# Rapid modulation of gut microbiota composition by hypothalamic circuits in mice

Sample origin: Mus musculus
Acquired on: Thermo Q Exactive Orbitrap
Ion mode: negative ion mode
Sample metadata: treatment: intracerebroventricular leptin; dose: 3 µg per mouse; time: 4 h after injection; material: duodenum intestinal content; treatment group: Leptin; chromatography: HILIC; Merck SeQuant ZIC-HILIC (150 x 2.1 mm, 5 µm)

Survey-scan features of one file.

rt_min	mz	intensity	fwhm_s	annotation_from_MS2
1.61	353.034	9.4e5	13
1.66	160.063	9.5e5	10
1.72	321.044	4.8e7	13
1.72	218.104	4.0e7	13
1.72	163.026	6.8e6	10
1.72	254.080	5.4e6	13
1.72	540.153	5.1e6	13
1.72	281.099	4.3e6	13
1.72	207.052	3.9e6	10
1.72	333.008	1.6e6	10
1.72	426.196	1.2e6	10
1.77	91.004	6.3e7	26
1.77	159.031	1.1e6	13
1.77	295.067	1.0e6	16
1.82	115.005	6.8e6	10
1.82	259.130	5.1e6	13
1.82	61.988	3.3e6	23
1.82	192.035	2.4e6	13
1.82	287.088	1.3e6	10
1.88	514.284	8.0e6	13
1.88	337.039	7.0e6	13
1.88	201.089	5.4e6	13
1.88	346.170	2.2e6	13
1.88	247.028	1.9e6	13
1.88	293.063	1.9e6	10
1.88	293.016	1.4e6	13
1.88	366.102	9.4e5	13
1.93	117.021	3.2e8	10
1.93	111.021	1.5e7	13
1.93	61.988	3.3e6	23
1.93	267.027	3.0e6	10
1.93	221.013	2.5e6	20
1.93	351.091	2.3e6	13	C17H19O6S-
1.93	478.263	2.1e6	10
1.93	512.268	1.9e6	16	C26H42NO7S-
1.93	482.294	1.6e6	16
1.93	175.026	1.4e6	13
1.99	241.972	2.1e6	13
1.99	178.881	1.3e6	23
1.99	75.009	1.0e6	20
2.04	264.018	1.2e8	10
2.04	241.012	6.7e7	10
2.04	231.992	9.2e6	10
2.04	208.986	4.0e6	13
2.10	173.010	2.5e7	17
2.10	219.015	1.8e7	13
2.10	143.000	1.3e7	17
2.10	205.036	1.1e7	13	C7H9O7-
2.10	251.041	8.5e6	13
2.10	268.031	5.0e6	23
2.10	116.037	4.6e6	13
2.10	99.010	2.7e6	30
2.10	129.021	2.6e6	20
2.10	112.989	2.5e6	17
2.10	75.009	2.0e6	20
2.10	145.015	1.9e6	17
2.10	319.028	1.1e6	17
2.10	111.010	1.0e6	20
2.15	295.067	6.4e6	13
2.15	90.028	2.0e6	40
2.21	263.041	5.1e6	17
2.21	161.047	4.6e6	13	C6H9O5-
2.21	865.506	1.1e6	13
2.27	188.003	2.9e6	10
2.27	778.572	1.2e6	13
2.27	181.052	9.5e5	13
2.37	115.005	7.2e7	16
2.37	231.015	2.0e7	10
2.37	160.063	1.3e7	10
2.37	387.203	4.7e6	16
2.37	179.039	3.7e6	13
2.37	161.010	2.5e6	16
2.37	232.065	2.0e6	13
2.37	817.504	1.8e6	16
2.37	276.072	1.0e6	10
2.43	196.977	8.3e7	16
2.43	429.213	1.5e6	16
2.49	91.004	7.0e7	53
2.54	343.163	4.2e6	13
2.54	406.158	2.2e6	13
2.54	379.139	1.5e6	13
2.54	263.044	1.3e6	16
2.59	510.253	1.9e7	10
2.59	61.988	1.3e7	13
2.59	494.258	7.8e6	10
2.59	126.937	5.1e6	16
2.59	80.975	5.0e6	10
2.59	415.198	4.9e6	13	C20H31O9-
2.59	393.065	3.7e6	13
2.59	515.268	3.4e6	10
2.59	514.285	3.2e6	13
2.59	769.506	2.6e6	10
2.59	554.317	2.5e6	13
2.59	217.018	2.2e6	13
2.59	392.139	2.1e6	13
2.59	145.052	2.0e6	13
2.59	237.081	1.9e6	13
2.59	82.972	1.8e6	10
2.59	226.997	1.7e6	26
2.59	155.000	1.6e6	13
